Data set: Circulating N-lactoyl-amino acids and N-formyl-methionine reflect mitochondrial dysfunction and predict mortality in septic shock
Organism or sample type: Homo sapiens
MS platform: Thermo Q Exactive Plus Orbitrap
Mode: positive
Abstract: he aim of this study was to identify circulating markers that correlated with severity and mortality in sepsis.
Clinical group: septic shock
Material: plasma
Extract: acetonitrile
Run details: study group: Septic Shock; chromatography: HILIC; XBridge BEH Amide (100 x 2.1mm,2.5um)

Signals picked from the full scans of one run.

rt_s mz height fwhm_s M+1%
234 147.003 1.1e5 7 -
234 95.049 9.2e4 8 -
234 635.426 7.2e4 6 -
234 106.065 7.1e4 11 -
235 80.948 7.8e5 14 -
235 148.097 6.6e5 5 -
235 445.181 4.8e5 6 -
235 136.112 4.6e5 8 -
235 252.074 4.4e5 6 -
235 665.392 4.3e5 7 28
235 332.014 3.7e5 7 -
235 334.011 2.9e5 7 -
235 616.332 2.5e5 6 -
235 409.204 2.2e5 5 -
235 651.375 2.1e5 7 51
235 770.431 2.0e5 6 -
235 312.029 1.9e5 8 -
235 195.149 1.9e5 8 -
235 414.259 1.8e5 7 -
235 186.112 1.6e5 11 -
235 168.113 9.7e4 8 -
235 112.896 7.9e4 9 -
235 79.054 7.2e4 8 -
235 327.008 5.3e4 44 -
236 172.208 7.4e5 9 -
236 168.066 3.5e5 7 -
236 310.032 2.7e5 8 -
236 274.056 2.4e5 7 -
236 508.268 2.1e5 7 -
236 467.164 1.5e5 5 -
236 154.058 1.0e5 7 -
236 184.134 9.6e4 8 -
236 389.972 9.1e4 6 -
236 155.110 8.1e4 9 -
237 535.268 8.9e4 7 -
237 98.919 8.5e4 11 -
237 97.076 6.7e4 68 -
239 488.298 3.8e5 6 -
239 430.295 2.7e5 5 -
239 448.306 2.5e5 6 -
239 510.280 2.0e5 8 -
239 174.113 1.8e5 5 -
239 86.096 1.4e5 9 -
239 524.370 8.3e4 7 -
240 255.634 1.1e6 14 28
240 510.261 4.7e5 18 -
240 100.076 4.2e5 6 -
240 73.076 2.1e5 5 -
240 125.071 1.6e5 51 -
240 160.133 1.4e5 6 -
240 502.232 9.7e4 6 -
240 183.069 8.2e4 8 -
240 152.107 5.9e4 6 -
240 122.096 4.5e4 8 -
240 136.048 4.4e4 7 -
241 244.154 6.2e5 6 12
241 158.154 1.2e5 7 -
241 290.196 4.9e4 7 -
242 307.020 2.3e5 5 -
242 589.302 1.7e5 8 -
242 117.114 1.5e5 17 -
242 153.090 1.3e5 10 -
242 428.300 1.2e5 5 -
242 552.319 9.8e4 6 -
242 255.054 5.8e4 7 -
242 230.140 4.7e4 5 -
242 301.187 4.2e4 6 -
244 176.037 3.5e5 7 -
244 104.992 3.4e5 10 -
244 475.133 3.4e5 6 -
244 265.035 2.8e5 7 -
244 199.001 2.5e5 12 -
244 492.143 2.1e5 6 -
244 131.049 1.7e5 4 -
244 701.204 1.4e5 6 -
244 200.997 8.6e4 8 -
244 197.001 4.6e4 5 -
245 159.092 1.1e6 7 -
245 172.072 6.4e5 92 -
245 409.187 3.8e5 5 -
245 132.081 3.4e5 7 -
245 390.122 3.1e5 5 -
245 560.306 2.4e5 5 -
245 124.087 2.2e5 14 -
245 351.031 2.2e5 7 -
245 431.169 1.7e5 6 -
245 157.076 1.6e5 6 -
245 273.065 1.5e5 5 -
245 206.095 1.4e5 8 -
245 511.264 1.3e5 20 -
245 170.060 1.1e5 8 -
245 462.197 1.1e5 6 -
245 115.054 9.3e4 6 -
245 143.073 9.1e4 6 -
245 346.197 8.3e4 6 -
245 467.152 6.4e4 6 -
245 158.083 6.0e4 12 -
245 142.061 5.1e4 11 -
245 297.167 4.8e4 8 -
246 146.060 7.5e5 7 6
246 271.075 3.9e5 5 -
246 436.122 3.0e5 6 -
246 293.056 2.9e5 5 -
246 77.038 2.8e5 4 -
246 130.065 2.3e5 7 -
246 394.995 2.2e5 5 -
246 291.031 2.1e5 6 -
246 532.175 2.1e5 5 -
246 74.023 1.6e5 4 -
246 758.568 1.3e5 16 -
246 138.013 1.3e5 5 -
246 117.057 1.2e5 11 -
246 565.262 1.1e5 5 -
246 160.076 1.0e5 7 -
246 135.003 9.9e4 5 -
246 760.583 9.8e4 8 -
246 782.568 9.8e4 14 -
246 99.067 9.6e4 14 -
246 190.098 8.6e4 12 -
246 176.128 8.4e4 11 -
246 128.046 7.5e4 22 -
246 115.039 7.4e4 6 -
246 135.081 6.3e4 24 -
246 494.080 6.2e4 7 -
246 517.330 5.9e4 8 -
246 786.600 5.9e4 16 -
246 130.159 5.5e4 38 -
246 97.028 4.2e4 8 -
246 446.136 4.2e4 15 -
246 127.087 4.0e4 11 -
247 167.084 1.0e6 6 -
247 260.047 7.2e5 5 -
247 144.081 6.7e5 7 13
247 190.086 6.3e5 7 15
247 94.065 5.9e5 5 -
247 397.111 4.6e5 7 24
247 198.062 4.1e5 6 -
247 297.005 3.8e5 5 -
247 317.103 3.6e5 5 -
247 207.113 3.2e5 6 -
247 125.004 2.2e5 5 -
247 220.044 2.1e5 6 -
247 477.213 1.8e5 9 -
247 148.076 1.7e5 8 -
247 119.073 1.4e5 6 -
247 102.046 1.4e5 5 -
247 623.182 1.3e5 5 -
247 97.065 1.1e5 3 -
247 105.070 1.1e5 7 -
247 203.053 9.6e4 16 -
247 156.102 9.2e4 7 -
247 408.179 9.2e4 13 -
247 170.092 8.8e4 9 -
247 92.037 8.2e4 51 -
247 501.198 7.9e4 8 -
247 136.062 7.9e4 32 -
247 213.160 6.4e4 8 -
247 116.082 6.2e4 21 -
247 236.121 6.2e4 8 -
247 659.344 5.9e4 7 -
247 130.097 5.3e4 6 -
247 417.166 5.1e4 7 -
247 138.066 4.9e4 12 -
247 157.061 4.9e4 9 -
247 112.076 4.6e4 11 -
247 112.087 4.2e4 9 -
248 253.056 6.6e5 6 11
248 247.048 4.9e5 6 -
248 115.075 4.1e5 7 -
248 136.076 3.8e5 6 -
248 85.028 3.3e5 7 -
248 234.167 2.7e5 6 -
248 275.124 2.1e5 6 -
248 316.114 2.1e5 6 -
248 851.004 2.1e5 5 -
248 455.069 2.1e5 7 -
248 204.042 1.9e5 8 -
248 226.024 1.7e5 10 -
248 214.087 1.6e5 7 -
248 338.096 1.6e5 5 -
248 380.256 1.6e5 18 -
248 584.172 1.6e5 6 -
248 236.171 1.5e5 6 -
248 440.117 1.2e5 5 -
248 668.400 1.2e5 5 -
248 163.086 1.2e5 6 -
248 297.106 1.2e5 6 -
248 202.107 1.1e5 9 -
248 577.204 1.1e5 3 -
248 155.093 8.9e4 11 -
248 214.144 8.7e4 15 -
248 200.140 7.3e4 9 -
248 244.063 6.4e4 6 -
248 329.005 6.2e4 24 -
248 110.071 5.9e4 37 -
248 155.070 5.7e4 11 -
248 345.213 5.4e4 7 -
248 217.107 5.3e4 13 -
248 188.034 4.6e4 8 -
249 160.097 6.0e5 7 -
